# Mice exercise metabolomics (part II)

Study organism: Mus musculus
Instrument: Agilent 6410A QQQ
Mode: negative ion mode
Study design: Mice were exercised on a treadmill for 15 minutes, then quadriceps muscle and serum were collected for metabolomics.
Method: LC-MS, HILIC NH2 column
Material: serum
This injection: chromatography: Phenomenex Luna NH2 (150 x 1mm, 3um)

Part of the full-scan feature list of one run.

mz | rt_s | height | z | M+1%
262.062 | 14 | 6.5e2 | - | -
135.971 | 16 | 7.1e2 | - | -
160.841 | 22 | 7.9e2 | - | -
325.025 | 23 | 9.8e2 | - | -
199.809 | 23 | 7.8e2 | - | -
211.066 | 24 | 9.0e2 | - | -
180.994 | 24 | 8.8e2 | - | -
287.913 | 25 | 6.5e2 | - | -
171.140 | 26 | 1.8e3 | - | -
177.042 | 27 | 1.2e3 | - | -
256.239 | 28 | 1.2e3 | - | -
199.805 | 29 | 1.3e3 | - | -
326.031 | 29 | 7.1e2 | - | -
162.840 | 29 | 6.5e2 | - | -
233.928 | 30 | 7.9e2 | - | -
347.090 | 31 | 6.5e2 | - | -
227.203 | 33 | 1.3e3 | - | -
177.045 | 35 | 8.8e2 | - | -
209.069 | 37 | 7.7e2 | - | -
276.052 | 37 | 6.6e2 | - | -
135.972 | 38 | 7.1e2 | - | -
208.076 | 40 | 1.7e3 | - | -
329.094 | 40 | 8.4e2 | - | -
225.082 | 40 | 7.6e2 | - | -
233.001 | 41 | 9.9e2 | - | -
325.020 | 42 | 1.2e3 | - | -
250.045 | 42 | 6.7e2 | - | -
330.976 | 42 | 6.4e2 | - | -
171.141 | 44 | 1.7e3 | 1 | 19
258.923 | 44 | 1.5e3 | - | -
241.219 | 45 | 1.0e3 | - | -
194.910 | 45 | 9.6e2 | - | -
271.159 | 46 | 7.4e2 | - | -
233.924 | 47 | 1.0e3 | - | -
180.992 | 48 | 1.2e3 | - | -
136.893 | 48 | 8.5e2 | - | -
280.988 | 48 | 8.2e2 | - | -
327.019 | 48 | 6.8e2 | - | -
345.092 | 49 | 1.0e3 | - | -
233.929 | 49 | 7.6e2 | - | -
